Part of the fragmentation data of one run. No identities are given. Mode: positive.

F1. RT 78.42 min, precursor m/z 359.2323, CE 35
342.315 100
341.386 25
324.293 10
314.291 12
313.297 3
300.262 4
299.292 3
296.289 4
282.333 5

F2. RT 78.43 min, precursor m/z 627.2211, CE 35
610.331 4
609.196 16
591.306 5
506.983 6
489.133 37
488.492 11
485.295 3
471.385 5
365.145 9
352.231 3
351.154 100
299.164 5
241.116 3

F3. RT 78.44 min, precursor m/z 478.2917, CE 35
460.338 4
337.325 100

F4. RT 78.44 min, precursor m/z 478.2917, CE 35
460.305 4
338.361 18
337.344 100

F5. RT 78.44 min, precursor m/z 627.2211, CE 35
609.291 19
608.598 5
591.336 7
551.216 2
507.087 4
506.062 4
489.071 36
488.329 5
485.326 4
479.460 2
471.306 6
463.410 2
445.195 3
417.347 3
365.127 11
351.128 100
299.196 5
241.081 3

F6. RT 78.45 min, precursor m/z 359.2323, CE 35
342.276 100
331.249 13
324.255 11
317.255 3
314.390 13
306.250 2
300.259 5
299.353 2
296.357 3
282.225 3
276.269 9
259.273 3

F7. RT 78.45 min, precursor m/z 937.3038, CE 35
920.391 23
919.457 64
918.533 100
904.323 27
893.426 27
892.579 51
865.624 29
815.863 42
808.370 30
807.584 53
799.126 67
798.020 54
792.590 25
784.613 74
770.384 30
766.665 38
702.330 23
694.391 26
635.508 28
603.369 33
506.457 23
387.309 25

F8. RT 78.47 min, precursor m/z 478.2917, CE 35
460.312 4
337.364 100

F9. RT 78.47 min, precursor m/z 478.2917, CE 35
460.289 5
338.321 26
337.336 100

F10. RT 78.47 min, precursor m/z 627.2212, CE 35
609.196 19
608.259 7
598.303 2
591.401 5
551.306 4
507.039 5
506.063 7
503.324 2
497.050 3
489.138 30
488.236 6
485.250 3
471.249 6
369.101 2
365.177 10
351.119 100
299.252 6

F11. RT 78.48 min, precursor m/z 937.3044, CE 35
919.537 49
918.590 79
900.661 21
892.486 54
864.745 36
816.430 17
808.341 17
807.524 100
799.315 44
798.358 38
789.328 31
785.544 24
784.505 78
770.589 22
766.504 50
754.382 30
694.636 17
677.961 31
661.155 20
512.288 17
406.357 18
304.354 17

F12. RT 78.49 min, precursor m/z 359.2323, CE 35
342.298 100
341.328 17
331.392 12
324.265 9
317.380 2
314.317 12
313.265 3
300.278 4
299.338 3
296.354 3
282.232 4
276.288 9

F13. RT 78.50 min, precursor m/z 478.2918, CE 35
460.298 3
337.302 100

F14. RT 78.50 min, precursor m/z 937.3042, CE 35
919.498 83
918.667 66
900.638 20
892.836 32
866.108 14
861.640 22
817.243 15
807.644 44
799.226 22
798.426 56
790.609 19
789.404 31
785.609 38
784.502 100
770.342 14
767.603 35
766.475 31
754.941 28
694.204 22
678.364 55
675.209 17
559.352 24

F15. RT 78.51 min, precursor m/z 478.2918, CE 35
460.262 5
338.357 21
337.383 100

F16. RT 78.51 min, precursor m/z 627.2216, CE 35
609.303 19
608.310 7
598.391 2
595.370 2
591.473 4
565.883 2
551.413 3
507.214 3
506.241 8
503.161 4
497.101 3
489.044 34
488.312 7
485.332 2
479.151 2
471.356 3
445.267 3
386.185 4
365.249 6
351.152 100
299.239 4

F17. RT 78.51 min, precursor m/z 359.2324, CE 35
342.283 100
341.216 21
331.387 13
324.264 8
317.372 3
314.304 12
313.348 3
306.338 2
300.290 4
299.271 3
296.282 4
282.314 4
276.265 9
259.238 4

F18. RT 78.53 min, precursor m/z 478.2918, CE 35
460.383 3
337.320 100

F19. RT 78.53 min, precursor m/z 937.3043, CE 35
919.517 18
918.567 48
908.662 9
900.637 11
892.523 24
890.648 12
863.279 13
833.504 12
817.078 13
807.728 29
799.234 24
798.551 9
789.591 13
785.585 22
784.627 100
770.178 26
767.552 20
766.491 48
679.106 9
643.425 11
602.039 9
558.370 16

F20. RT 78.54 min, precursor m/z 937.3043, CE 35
920.594 12
919.367 22
901.295 16
875.637 11
873.023 12
817.401 14
809.766 14
808.516 20
799.268 100
798.382 35
785.667 13
784.485 17
781.401 46
771.003 94
766.344 11
755.467 16
753.226 50
679.984 11
679.058 15
661.195 82
633.445 96
615.478 12

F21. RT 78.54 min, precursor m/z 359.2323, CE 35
342.305 100
341.221 23
331.382 14
324.338 11
317.379 3
300.229 4
299.273 3
296.295 3
282.321 4
276.166 9
259.185 3

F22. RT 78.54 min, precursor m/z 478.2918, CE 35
461.412 2
460.289 5
338.333 36
337.310 100

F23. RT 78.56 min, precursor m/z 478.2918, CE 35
460.250 4
337.337 100

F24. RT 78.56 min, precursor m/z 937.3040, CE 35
919.881 24
918.355 29
901.458 14
893.741 19
875.671 22
817.106 15
816.140 12
808.550 12
807.468 17
799.390 19
798.479 42
785.673 52
784.560 100
770.336 28
767.502 54
766.492 51
748.444 17
739.462 12
733.509 14
678.315 19
655.664 16
561.116 16

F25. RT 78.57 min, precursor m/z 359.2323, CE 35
342.279 100
341.263 24
331.309 13
324.268 10
317.333 3
314.276 11
313.329 2
300.324 4
299.247 3
282.249 4
276.315 8
259.170 3
150.130 2

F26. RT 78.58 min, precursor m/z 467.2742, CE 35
449.257 3
435.287 100
418.305 2
417.435 3
403.299 92
386.382 6

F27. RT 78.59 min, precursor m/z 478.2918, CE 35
460.325 4
337.350 100

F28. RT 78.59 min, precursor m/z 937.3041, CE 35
920.543 5
919.485 18
918.598 26
901.533 11
892.654 22
877.534 7
817.355 5
808.507 10
807.588 17
799.278 8
798.304 12
785.594 34
784.508 100
770.530 5
767.466 22
766.634 57
749.614 7
722.550 5
678.194 10
655.483 7
577.992 4
485.047 5

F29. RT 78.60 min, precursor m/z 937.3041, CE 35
920.327 10
919.362 29
901.564 20
891.291 15
875.492 11
857.582 9
809.601 9
808.693 13
807.547 15
799.197 100
798.246 14
785.691 55
781.427 37
771.615 19
770.984 44
768.528 12
767.607 18
754.410 10
753.129 20
679.235 10
661.164 68
633.455 52

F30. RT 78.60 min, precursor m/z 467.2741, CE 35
449.373 3
435.317 100
417.385 3
403.332 96
386.300 6

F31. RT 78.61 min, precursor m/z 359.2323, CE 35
342.296 100
341.424 25
331.293 13
324.261 10
317.300 3
314.310 12
300.243 5
299.290 3
296.331 3
282.263 3
276.271 9
259.232 2

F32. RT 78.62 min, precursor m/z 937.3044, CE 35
920.521 6
919.564 8
918.476 15
901.550 7
892.617 6
891.741 9
864.804 6
815.508 6
808.486 12
807.559 17
799.567 5
798.414 5
792.663 8
785.630 24
784.503 100
767.513 19
766.536 47
739.116 8
723.620 5
688.324 5
655.517 6
610.338 6

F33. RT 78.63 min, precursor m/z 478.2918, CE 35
460.321 4
337.328 100

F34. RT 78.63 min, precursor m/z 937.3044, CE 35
920.508 13
919.498 59
901.462 14
890.947 9
817.122 16
808.379 30
799.262 100
798.418 14
786.599 16
785.578 40
784.536 16
782.810 14
781.348 19
771.094 64
767.638 32
766.444 9
755.484 10
753.391 30
661.243 46
656.684 10
651.377 12
633.270 51

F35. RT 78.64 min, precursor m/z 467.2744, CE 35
449.401 2
435.384 100
418.290 2
417.373 3
403.279 97
386.428 6
338.236 2

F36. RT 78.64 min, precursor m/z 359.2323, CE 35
342.284 100
341.308 22
331.328 12
324.284 9
317.304 3
314.280 12
313.247 3
300.277 5
299.258 3
296.222 4
282.280 4
276.306 8
259.251 2
258.018 2

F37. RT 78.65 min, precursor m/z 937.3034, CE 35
919.546 28
918.483 8
893.221 4
890.371 4
863.888 4
841.550 4
834.619 4
808.655 8
807.565 14
799.189 5
798.174 4
789.505 4
785.596 32
784.472 100
781.412 7
770.733 4
767.526 25
766.504 87
746.395 4
738.179 5
678.303 4
637.403 4

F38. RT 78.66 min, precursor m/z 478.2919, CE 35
460.313 4
337.304 100

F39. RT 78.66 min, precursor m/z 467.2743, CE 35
449.317 3
435.326 100
417.393 3
403.301 99
386.317 6
338.351 2

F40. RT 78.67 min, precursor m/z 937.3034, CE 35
920.260 18
919.286 65
901.607 21
893.531 15
817.377 19
808.566 23
807.479 10
799.605 29
798.970 100
786.566 14
785.562 46
784.891 20
781.363 22
771.211 67
768.633 20
767.675 44
766.945 22
753.438 18
737.572 19
679.417 15
661.186 45
633.321 31

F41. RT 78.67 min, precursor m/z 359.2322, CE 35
342.275 100
341.272 25
340.411 3
324.319 11
317.299 4
314.313 11
306.333 3
300.368 5
299.248 3
296.318 2
282.312 4
276.255 10
150.126 2

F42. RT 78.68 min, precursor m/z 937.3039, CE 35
919.589 8
918.640 16
900.391 4
893.679 8
892.746 5
816.001 7
808.287 14
807.406 19
799.372 6
798.159 3
785.578 28
784.468 100
781.380 5
768.287 3
767.553 15
766.585 32
762.637 4
738.567 4
695.142 4
678.439 4
637.434 5
615.722 4

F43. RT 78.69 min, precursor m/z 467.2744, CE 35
449.372 3
435.322 100
418.250 2
417.331 3
403.310 93
386.352 6
338.401 2

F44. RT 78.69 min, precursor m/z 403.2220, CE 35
386.254 100
385.275 66
375.313 63
368.337 13
367.335 4
358.269 9
357.266 10
347.400 12
340.269 9
292.305 2
291.140 7
279.206 4
274.313 14
262.103 8
251.097 34
234.058 2
233.052 4
205.138 2
130.075 2

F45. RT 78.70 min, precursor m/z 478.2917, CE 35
460.383 4
337.317 100

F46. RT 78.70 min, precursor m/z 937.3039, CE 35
920.395 20
919.428 66
901.529 16
892.517 12
816.706 18
808.770 20
800.413 19
799.227 97
791.559 18
786.549 25
785.508 100
784.445 11
781.373 17
772.578 12
770.952 22
767.558 61
753.136 21
739.616 21
728.518 11
661.276 31
633.321 30
631.321 11

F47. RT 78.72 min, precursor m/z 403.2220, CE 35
386.274 100
385.258 60
375.284 65
368.261 12
358.303 7
357.264 11
347.335 12
340.262 8
292.201 2
291.160 7
279.187 5
274.289 14
262.099 5
257.303 2
251.094 32
233.049 4
129.998 2

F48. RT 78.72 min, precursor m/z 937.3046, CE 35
919.533 13
918.658 12
908.847 4
901.259 4
893.221 4
890.400 4
874.511 4
863.596 4
818.083 5
807.582 21
799.283 5
785.602 23
784.529 100
767.351 23
766.503 45
738.627 4
731.314 4
722.689 4
694.508 5
655.384 4
609.323 5
539.139 3

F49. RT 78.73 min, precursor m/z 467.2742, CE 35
449.331 4
435.368 99
418.381 2
417.322 3
403.299 100
386.366 6

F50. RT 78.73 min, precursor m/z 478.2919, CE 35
460.333 7
337.323 100

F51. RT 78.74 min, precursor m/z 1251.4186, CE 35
1236.535 27
1233.141 69
1220.685 100
1175.930 19
1148.561 19
1130.336 23
1093.348 13
1088.055 10
1085.981 18
992.077 18
947.640 26
946.060 29
918.705 27
889.654 12
826.242 29
587.166 26
360.051 27

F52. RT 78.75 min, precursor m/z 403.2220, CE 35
386.294 100
385.260 60
375.257 55
368.246 11
367.442 5
358.349 8
357.282 10
347.315 10
340.400 7
291.125 6
279.137 4
274.225 13
262.204 6
257.247 2
251.128 33
233.085 5
130.015 2

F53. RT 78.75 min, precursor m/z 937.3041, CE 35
920.563 8
919.579 14
918.762 15
901.487 8
900.262 8
892.792 11
876.498 6
808.448 7
807.628 18
806.850 9
798.960 12
789.376 14
785.513 39
784.626 100
772.120 5
767.537 44
766.540 80
751.275 6
738.686 8
641.408 5
611.474 6
525.355 7

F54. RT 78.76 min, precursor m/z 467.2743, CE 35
449.392 4
435.327 97
418.390 3
417.367 3
403.295 100
386.344 7
338.385 2

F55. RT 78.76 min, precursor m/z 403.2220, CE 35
387.276 25
386.290 100
385.263 51
376.390 16
375.292 43
369.371 3
368.293 8
367.390 2
359.357 3
358.283 7
357.286 8
348.321 3
347.317 5
340.382 4
291.137 5
279.181 3
275.196 3
274.213 10
262.136 5
252.168 5
251.105 27
233.163 3

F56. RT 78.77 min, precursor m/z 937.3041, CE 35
921.664 19
920.415 16
919.227 66
875.782 21
817.453 20
808.669 31
800.026 14
799.296 71
790.565 15
786.669 17
785.481 100
781.452 27
768.427 23
767.589 61
723.550 29
679.472 26
677.916 15
661.213 26
585.351 18
525.329 13
503.520 14
385.420 14

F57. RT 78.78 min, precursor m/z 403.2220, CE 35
386.262 100
385.278 63
375.269 62
368.276 10
367.407 4
358.304 10
357.263 9
347.289 13
291.234 6
279.179 5
274.188 13
262.213 7
257.128 2
251.181 34
234.139 2
233.142 4
205.108 2

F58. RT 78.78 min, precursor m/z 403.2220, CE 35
387.335 24
386.280 100
385.303 53
376.283 15
375.289 44
369.243 3
368.280 8
367.417 3
359.409 2
358.310 7
357.271 8
348.365 3
347.297 7
340.302 4
291.169 5
279.218 4
275.269 2
274.244 9
262.150 6
252.182 4
251.094 25
233.102 4

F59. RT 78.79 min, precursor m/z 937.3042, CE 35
921.486 5
919.551 19
918.526 19
898.775 3
893.954 6
892.757 15
875.297 5
833.851 4
817.475 6
808.449 6
807.471 12
799.373 11
798.105 6
785.600 36
784.512 100
767.466 23
766.559 37
748.611 4
722.722 5
710.499 4
709.333 4
661.142 3

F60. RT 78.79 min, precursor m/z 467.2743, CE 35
449.350 5
435.301 100
417.370 3
403.290 96
386.288 8

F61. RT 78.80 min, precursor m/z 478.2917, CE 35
460.385 7
337.399 100

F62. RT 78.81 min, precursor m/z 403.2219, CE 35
386.265 100
385.283 64
375.318 63
368.287 14
367.318 4
358.333 10
357.267 10
347.285 11
340.335 9
291.144 5
279.223 4
274.333 13
262.203 6
251.176 32
233.073 5
130.042 2

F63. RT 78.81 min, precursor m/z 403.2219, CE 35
387.296 17
386.268 100
385.302 56
376.318 8
375.323 49
368.314 8
359.383 2
358.349 7
357.280 8
347.354 8
340.304 5
292.216 2
291.184 6
279.156 4
274.244 10
262.219 5
257.204 2
252.265 3
251.194 28
233.165 4

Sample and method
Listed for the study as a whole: Petroselinum crispum, blank sample
Instrument: LTQ-FT (Thermo Fisher Scientific)
Sample: organism: Petroselinum crispum; tissue: root; treatment: cultivation shelf grown, 34S labeled; cultivar: Paramount
Study: LC-MS analysis of parsley
Accession: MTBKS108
